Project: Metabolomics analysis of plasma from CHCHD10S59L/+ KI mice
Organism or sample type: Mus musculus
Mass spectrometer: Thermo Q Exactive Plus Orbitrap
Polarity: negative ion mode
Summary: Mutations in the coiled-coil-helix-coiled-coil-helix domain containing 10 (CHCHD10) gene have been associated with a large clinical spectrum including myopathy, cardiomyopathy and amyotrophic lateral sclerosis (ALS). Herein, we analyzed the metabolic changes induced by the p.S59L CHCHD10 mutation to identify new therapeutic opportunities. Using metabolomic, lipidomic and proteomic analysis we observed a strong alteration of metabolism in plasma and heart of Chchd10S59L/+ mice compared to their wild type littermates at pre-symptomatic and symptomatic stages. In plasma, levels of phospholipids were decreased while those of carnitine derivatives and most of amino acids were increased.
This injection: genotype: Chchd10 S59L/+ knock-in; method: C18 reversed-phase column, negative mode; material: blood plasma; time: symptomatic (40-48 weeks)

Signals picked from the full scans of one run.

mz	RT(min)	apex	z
213.149	11.25	7.3e5	1
259.192	11.25	4.8e5	1
333.169	11.25	3.7e5	-
393.240	11.25	1.7e5	-
353.198	11.26	6.7e5	1
185.118	11.26	2.4e5	-
211.134	11.27	5.3e5	1
354.229	11.27	7.2e5	1
388.271	11.27	2.7e5	1
289.203	11.28	4.0e5	1
351.141	11.28	3.2e5	-
323.187	11.28	2.4e5	1
283.153	11.29	8.0e5	1
227.129	11.29	7.2e5	1
237.150	11.29	2.3e5	-
270.172	11.30	2.1e5	-
296.187	11.30	1.5e5	-
256.192	11.30	8.7e5	1
199.134	11.30	2.5e5	-
376.271	11.30	1.8e5	-
545.280	11.30	1.5e5	-
409.271	11.32	4.6e5	1
228.160	11.32	3.8e5	-
154.063	11.32	1.9e5	-
375.104	11.33	2.2e5	1
145.050	11.34	4.8e5	-
155.143	11.34	1.5e5	-
374.255	11.34	4.7e5	1
405.151	11.35	8.3e5	1
118.926	11.35	3.4e5	-
467.122	11.35	1.8e5	-
473.139	11.35	3.0e5	1
399.134	11.35	2.0e5	-
283.192	11.35	1.8e5	-
307.203	11.36	1.7e5	-
242.140	11.36	2.5e5	-
423.135	11.37	9.1e5	1
351.135	11.37	5.3e5	1
559.110	11.37	3.2e5	1
677.329	11.37	2.9e5	1
235.134	11.37	2.1e5	-
609.342	11.37	1.0e6	1
393.102	11.37	8.3e5	1
491.122	11.37	6.1e5	-
329.153	11.37	5.1e5	1
565.127	11.37	4.8e5	1
351.218	11.37	3.9e5	-
376.099	11.37	3.6e5	1
419.123	11.37	2.2e5	-
438.099	11.37	2.0e5	-
447.110	11.37	1.9e5	-
343.213	11.37	1.9e5	-
338.234	11.37	1.8e5	-
192.115	11.37	1.6e5	-
310.175	11.37	1.5e5	-
341.197	11.38	3.1e5	1
433.094	11.38	2.7e5	-
627.097	11.38	1.8e5	-
313.203	11.38	1.8e5	-
71.012	11.38	1.6e5	-
259.192	11.38	8.7e5	1
309.171	11.38	6.9e5	-
316.156	11.38	1.9e5	-
492.125	11.38	1.7e5	-
633.114	11.38	1.7e5	-
399.203	11.39	8.6e5	1
359.208	11.39	2.9e5	-
327.180	11.39	1.8e5	-
323.223	11.40	3.6e5	1
179.107	11.41	2.1e5	-
329.245	11.41	2.1e5	-
634.301	11.42	1.8e5	-
344.245	11.42	9.9e5	1
340.213	11.42	2.7e5	-
411.287	11.42	5.4e5	1
292.154	11.43	2.5e5	-
285.165	11.43	1.9e5	-
287.223	11.43	1.9e5	1
132.922	11.43	8.2e5	-
732.297	11.43	2.5e5	1
173.926	11.44	3.7e5	-
118.926	11.44	3.1e5	-
230.986	11.44	2.3e5	-
300.219	11.44	1.9e5	-
299.187	11.44	1.0e6	1
211.134	11.44	5.3e5	1
269.176	11.44	1.6e5	-
662.294	11.45	8.3e5	1
664.309	11.45	7.8e5	1
530.280	11.45	4.3e5	1
730.282	11.45	2.9e5	1
331.214	11.45	2.7e5	1
118.926	11.46	3.2e5	-
118.926	11.47	3.2e5	-
354.228	11.47	2.5e5	-
342.229	11.47	2.3e5	1
324.219	11.48	2.1e5	-
225.149	11.49	1.9e5	-
333.130	11.49	1.0e6	1
327.113	11.49	3.7e5	1
395.100	11.49	2.3e5	-
268.192	11.49	1.6e5	1
401.117	11.50	4.4e5	1
469.105	11.50	1.8e5	1
347.185	11.50	3.9e5	1
284.224	11.50	2.6e5	1
267.161	11.51	5.0e5	-
353.234	11.52	8.7e5	1
351.180	11.52	3.3e5	1
270.172	11.52	1.9e5	1
330.201	11.53	1.9e5	-
255.160	11.53	2.5e5	1
114.989	11.54	1.7e5	-
377.234	11.54	1.5e5	1
514.285	11.54	4.7e5	1
541.241	11.54	3.5e5	1
309.171	11.54	2.9e5	-
451.271	11.55	1.0e6	1
473.253	11.55	8.4e5	1
146.960	11.55	5.8e5	-
118.926	11.55	2.7e5	-
353.198	11.55	2.5e5	1
355.250	11.56	1.7e5	-
354.229	11.56	6.0e5	1
295.155	11.57	2.1e5	-
431.229	11.57	1.6e5	1
187.133	11.58	7.5e5	-
349.203	11.58	6.6e5	1
543.256	11.58	4.5e5	1
333.208	11.58	2.9e5	1
228.160	11.58	2.7e5	-
416.375	11.58	1.6e5	1
407.281	11.58	9.8e5	1
326.234	11.58	4.4e5	1
611.244	11.58	1.7e5	1
227.165	11.59	9.2e5	1
341.234	11.59	2.1e5	-
530.280	11.60	2.7e5	-
343.249	11.60	6.7e5	1
157.086	11.60	3.9e5	-
201.149	11.61	3.8e5	-
338.196	11.61	2.8e5	1
303.218	11.61	2.5e5	-
352.250	11.61	2.1e5	-
229.181	11.61	8.2e5	1
337.164	11.61	2.0e5	-
316.185	11.61	1.5e5	-
620.321	11.62	2.1e5	1
297.169	11.62	1.8e5	-
118.926	11.62	2.8e5	-
283.156	11.62	1.9e5	-
333.136	11.62	1.6e5	-
213.149	11.63	7.3e5	1
115.907	11.63	2.1e5	-
281.137	11.63	1.7e5	-
112.972	11.63	1.5e5	-
741.096	11.63	1.6e5	1
290.140	11.63	1.5e5	-
473.253	11.64	3.3e5	-
655.149	11.64	1.7e5	-
351.180	11.65	4.8e5	1
118.926	11.65	3.0e5	-
342.229	11.65	1.9e5	-
511.249	11.65	2.7e5	-
500.270	11.66	3.7e5	1
395.206	11.66	2.6e5	1
311.223	11.66	8.8e5	1
293.213	11.66	1.9e5	1
379.211	11.66	1.8e5	1
473.328	11.67	3.6e5	1
208.098	11.67	2.1e5	-
381.192	11.67	1.9e5	-
307.192	11.67	4.6e5	1
245.176	11.67	1.6e5	-
357.265	11.67	1.6e5	-
197.118	11.68	1.5e5	-
373.185	11.68	1.8e5	1
225.149	11.69	2.4e5	-
387.240	11.69	2.0e5	-
421.223	11.69	2.6e5	-
353.234	11.70	8.4e5	1
254.176	11.70	2.3e5	-
301.166	11.70	1.5e5	-
554.311	11.71	2.1e5	-
341.196	11.71	1.7e5	-
351.218	11.71	4.6e5	1
241.145	11.71	3.5e5	1
273.208	11.71	7.1e5	1
411.238	11.71	1.9e5	-
251.165	11.72	1.6e5	-
316.250	11.73	9.0e5	1
286.052	11.73	3.6e5	-
355.069	11.73	2.1e5	-
423.057	11.73	1.9e5	-
157.122	11.73	1.6e5	-
257.049	11.73	9.9e5	1
193.086	11.73	3.0e5	1
313.203	11.73	2.1e5	1
283.192	11.74	1.8e5	-
225.110	11.74	1.8e5	-
